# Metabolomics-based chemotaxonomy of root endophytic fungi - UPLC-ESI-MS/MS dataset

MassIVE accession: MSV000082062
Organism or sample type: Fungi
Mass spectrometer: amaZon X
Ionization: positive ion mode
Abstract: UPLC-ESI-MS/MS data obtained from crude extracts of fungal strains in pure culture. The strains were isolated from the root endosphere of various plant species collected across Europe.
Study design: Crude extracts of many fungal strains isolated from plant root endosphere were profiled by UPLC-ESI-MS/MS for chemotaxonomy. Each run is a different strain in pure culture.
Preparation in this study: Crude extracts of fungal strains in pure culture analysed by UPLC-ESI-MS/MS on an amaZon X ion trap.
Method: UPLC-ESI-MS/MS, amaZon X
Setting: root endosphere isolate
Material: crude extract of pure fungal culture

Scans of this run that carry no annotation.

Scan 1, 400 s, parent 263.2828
> 245.1232 100
> 227.1117 64
> 199.1230 61
> 189.1151 46
> 207.0835 43
> 177.1155 29
> 171.1317 26
> 161.1271 24
> 143.1092 22
> 157.1708 22
> 217.1507 21
> 163.1325 21
> 185.1110 20
> 209.0983 17
> 159.1269 17
> 147.1102 14
> 131.1139 13
> 145.1216 12
> 137.0953 12
> 181.0902 11
> 119.1575 10
> 173.1103 10
> 149.1005 10
> 203.1352 10
> 201.1288 10
> 107.1404 9
> 187.1502 8
> 133.1543 8

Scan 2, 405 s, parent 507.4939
> 489.2347 100
> 245.0967 63
> 227.1607 45
> 471.2951 33
> 263.0966 24
> 171.1128 19
> 421.1823 19
> 209.1135 17
> 443.2864 16
> 261.1635 16
> 194.1822 15
> 291.1370 13
> 451.2544 13
> 465.2119 13
> 199.1486 13
> 341.2308 13
> 402.2355 12
> 225.0868 12
> 217.0397 12
> 490.1487 12
> 255.0658 11
> 439.2902 11
> 333.2497 10
> 189.0155 10
> 182.0844 10
> 185.0823 10
> 301.1255 9
> 247.1740 9

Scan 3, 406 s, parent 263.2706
> 245.1106 100
> 227.1146 71
> 189.0663 51
> 199.1129 49
> 163.0785 35
> 207.0843 29
> 171.1532 28
> 177.0957 27
> 143.0944 23
> 173.0892 21
> 161.0579 20
> 217.1231 19
> 159.1447 18
> 145.1490 17
> 175.1056 16
> 185.1344 14
> 157.0870 13
> 209.1063 11
> 149.0449 10
> 228.0656 10
> 201.1144 10
> 137.0802 9
> 147.0972 8
> 181.0723 7
> 133.1042 7
> 203.0860 7
> 187.0627 7
> 107.0938 7

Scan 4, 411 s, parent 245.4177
> 227.1502 100
> 217.1494 58
> 199.1382 55
> 187.0725 44
> 185.1467 44
> 203.0747 34
> 189.0711 34
> 173.0953 31
> 201.1376 28
> 209.0975 26
> 159.1120 26
> 171.1005 25
> 157.1071 24
> 143.0990 21
> 175.1544 19
> 161.0975 16
> 131.1435 14
> 183.0920 13
> 121.1430 12
> 145.1416 10
> 119.0972 10
> 188.0738 9
> 105.0758 9
> 147.0970 9
> 123.1087 8
> 149.1943 8
> 169.1029 8
> 109.1410 6

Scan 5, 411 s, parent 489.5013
> 471.2867 100
> 453.2497 43
> 472.2707 35
> 443.2587 25
> 470.2069 24
> 473.2043 21
> 454.2001 16
> 445.1689 14
> 245.1373 12
> 435.1376 12
> 437.2998 12
> 397.1884 10
> 455.1791 10
> 263.1174 10
> 421.1947 10
> 444.2307 9
> 415.2280 9
> 452.2675 9
> 419.1631 9
> 433.1902 9
> 313.1249 9
> 371.1458 8
> 345.1957 8
> 431.2366 8
> 359.2076 8
> 286.1230 8
> 461.3409 7
> 299.1415 7

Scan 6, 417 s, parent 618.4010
> 600.2831 100
> 601.2627 31
> 573.2883 14
> 572.3018 12
> 582.2903 12
> 599.2583 11
> 590.3080 10
> 391.2203 9
> 583.2768 8
> 589.3188 6
> 363.2369 4
> 574.3815 4
> 602.1949 4

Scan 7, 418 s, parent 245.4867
> 227.1454 100
> 199.1218 47
> 189.0842 40
> 217.1155 40
> 185.1123 38
> 201.1253 33
> 175.1161 28
> 159.1134 28
> 173.1464 26
> 209.1526 23
> 203.0915 23
> 157.0987 22
> 171.0512 16
> 187.1032 16
> 131.0784 16
> 145.1517 14
> 143.0722 13
> 176.1283 12
> 197.1367 11
> 147.0567 11
> 133.1577 10
> 161.0781 9
> 149.1853 8
> 183.0446 8
> 119.1000 6
> 135.1150 6
> 167.0739 6
> 177.0442 6

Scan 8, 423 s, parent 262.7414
> 245.1299 100
> 189.0688 99
> 199.1152 79
> 207.1175 66
> 219.1075 55
> 227.0576 54
> 191.1080 53
> 143.0998 52
> 177.1025 48
> 243.0910 42
> 163.0917 39
> 185.0898 34
> 205.0581 32
> 161.1169 29
> 181.1278 29
> 217.1516 24
> 212.0770 24
> 147.1362 22
> 159.1169 22
> 145.1249 21
> 105.1434 21
> 157.0808 20
> 209.1122 19
> 137.0389 17
> 193.0316 17
> 201.0807 16
> 171.1571 16
> 187.1383 15

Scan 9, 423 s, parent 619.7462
> 600.3005 100
> 261.1347 43
> 601.2752 38
> 572.3628 11
> 573.3182 9
> 391.2054 9
> 582.3341 8
> 583.2582 8
> 590.3224 8
> 602.2922 7
> 363.1717 6
> 262.1740 6
> 584.2471 4

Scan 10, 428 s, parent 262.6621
> 245.1038 100
> 217.1967 94
> 199.1634 94
> 207.0530 77
> 189.0988 69
> 205.0930 62
> 227.1091 60
> 177.0394 54
> 173.1486 48
> 243.0771 47
> 191.0963 45
> 219.0895 44
> 145.0900 40
> 171.1465 39
> 157.1494 38
> 203.1239 37
> 163.0982 37
> 161.0791 34
> 159.1198 32
> 147.0971 31
> 143.1702 30
> 137.0824 28
> 201.0911 23
> 185.1386 22
> 149.0574 19
> 187.1222 18
> 212.0954 18
> 119.0966 16

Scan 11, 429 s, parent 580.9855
> 319.1161 100
> 551.2483 20
> 561.1781 16
> 301.1653 16
> 320.1148 14
> 521.2341 12
> 523.2156 12
> 563.2431 12
> 287.1318 11
> 285.0984 10
> 317.1469 9
> 545.1771 7
> 549.2720 7
> 465.1605 6
> 552.2900 6
> 303.1132 6
> 437.1552 6
> 535.2831 6
> 289.1306 5
> 359.2364 5
> 525.1823 5
> 450.2957 5
> 507.2449 5
> 347.1614 5
> 459.7101 5
> 564.1827 5
> 524.2964 4
> 494.2260 4

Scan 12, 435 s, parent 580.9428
> 319.1194 100
> 521.2059 76
> 561.1687 75
> 301.1533 46
> 317.0865 43
> 359.1734 41
> 287.0787 40
> 507.2047 39
> 523.2731 39
> 522.2676 37
> 563.1458 32
> 564.2346 29
> 551.1981 27
> 285.1060 19
> 547.2303 18
> 457.0753 17
> 305.1678 16
> 549.9899 16
> 562.0162 16
> 335.0703 16
> 303.1495 15
> 374.0443 15
> 371.1140 14
> 299.1267 14
> 545.1653 13
> 543.3423 13
> 505.2963 13
> 479.2365 12
